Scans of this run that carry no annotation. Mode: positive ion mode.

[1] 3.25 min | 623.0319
120.0823 : 13.8
129.1103 : 13.3
197.1288 : 13.6
268.9858 : 14.0
299.1481 : 14.8
332.9410 : 15.0
368.4044 : 14.6
373.9691 : 28.6
415.9765 : 23.7
455.9881 : 14.8
476.0005 : 14.4
477.9907 : 38.1
540.0042 : 51.9
623.0359 : 100.0

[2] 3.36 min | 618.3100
132.1021 : 43.6
218.1523 : 45.5
226.1306 : 49.4
227.1027 : 87.2
246.1181 : 49.4
249.1617 : 43.6
343.1668 : 57.0
396.9651 : 41.0
475.9884 : 100.0
476.9960 : 45.5
477.9877 : 53.2
538.0188 : 42.9
539.9995 : 96.8
558.0247 : 51.9

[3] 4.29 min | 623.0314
110.0741 : 18.7
187.0303 : 17.5
208.9679 : 21.2
333.9543 : 21.7
393.9735 : 30.4
403.0168 : 17.3
458.0026 : 19.6
475.9792 : 21.2
477.9851 : 57.6
540.0085 : 100.0
541.0237 : 21.7
558.0247 : 35.5
558.0694 : 23.3
623.0304 : 69.8

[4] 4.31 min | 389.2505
98.9875 : 17.8
102.0948 : 14.6
131.0011 : 11.7
133.0981 : 12.5
139.0032 : 11.9
143.0968 : 15.3
149.0232 : 18.9
185.0835 : 17.2
198.1743 : 11.4
233.1523 : 11.4
275.0612 : 13.3
387.1772 : 12.7
387.2357 : 18.2
389.2519 : 100.0

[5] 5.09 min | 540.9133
153.0007 : 34.1
200.9577 : 13.9
202.9505 : 10.0
210.0677 : 38.7
352.9467 : 75.5
353.9552 : 10.5
354.9445 : 81.5
355.9519 : 20.7
379.0330 : 90.8
380.0323 : 10.3
381.0303 : 100.0
382.0332 : 15.3
538.9153 : 16.4
540.9112 : 58.7

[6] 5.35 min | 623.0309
294.9514 : 10.0
331.9522 : 11.4
352.9500 : 15.4
353.9556 : 11.6
393.9752 : 17.6
413.9756 : 19.5
415.9702 : 11.3
455.9949 : 16.8
475.9916 : 10.9
477.9868 : 21.9
540.0121 : 33.7
541.0054 : 15.4
558.0154 : 36.9
623.0335 : 100.0

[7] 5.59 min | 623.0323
115.0380 : 20.8
188.0098 : 20.0
393.9717 : 25.1
410.1624 : 26.6
415.9769 : 24.0
455.9850 : 23.2
458.0040 : 19.3
475.9941 : 20.3
477.9956 : 31.9
478.9907 : 19.5
540.0041 : 57.0
558.0197 : 44.1
621.4216 : 100.0
623.0318 : 95.7

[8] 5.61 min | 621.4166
136.0540 : 14.8
222.8811 : 13.7
280.8102 : 15.5
393.9677 : 22.1
409.1625 : 33.9
410.1847 : 12.9
455.9835 : 30.1
475.9901 : 21.9
477.9873 : 18.7
511.4691 : 14.8
540.0055 : 52.8
540.9954 : 22.5
558.0168 : 39.5
621.4168 : 100.0

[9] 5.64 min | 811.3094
129.0991 : 3.6
133.1117 : 3.3
165.1776 : 3.1
284.1046 : 3.9
345.1769 : 3.2
362.8703 : 3.4
388.0103 : 3.6
409.1618 : 11.5
410.1687 : 5.0
425.1370 : 100.0
426.1389 : 28.0
427.1337 : 8.8
427.1661 : 6.1
428.1386 : 8.5

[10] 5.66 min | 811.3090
409.1609 : 4.9
425.1368 : 100.0
426.1377 : 15.8
427.1388 : 10.2
428.1375 : 3.3

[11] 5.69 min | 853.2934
206.9182 : 8.8
293.8124 : 7.3
314.1678 : 8.2
351.9351 : 9.1
387.1692 : 7.5
407.1213 : 8.2
409.1628 : 100.0
410.1615 : 19.2
437.9332 : 7.5
442.8932 : 8.6
467.1258 : 19.6
467.2914 : 8.2
468.1153 : 14.4
808.0088 : 18.9

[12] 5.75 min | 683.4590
146.0579 : 13.7
234.9770 : 14.5
280.2636 : 45.6
291.7408 : 11.9
297.2907 : 100.0
298.2932 : 28.0
312.8477 : 12.1
409.1655 : 26.0
410.1754 : 16.4
414.7328 : 11.7
421.3045 : 16.4
452.1779 : 11.9
574.9943 : 13.1
578.2258 : 12.9

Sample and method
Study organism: Homo sapiens
Mass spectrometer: maXis
Preparation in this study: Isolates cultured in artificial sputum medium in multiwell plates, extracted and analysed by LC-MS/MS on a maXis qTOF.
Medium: artificial sputum medium
Material: culture
Study: CF Strains ASM Media
Keywords: Cystic Fibrosis, isolates, pathogen
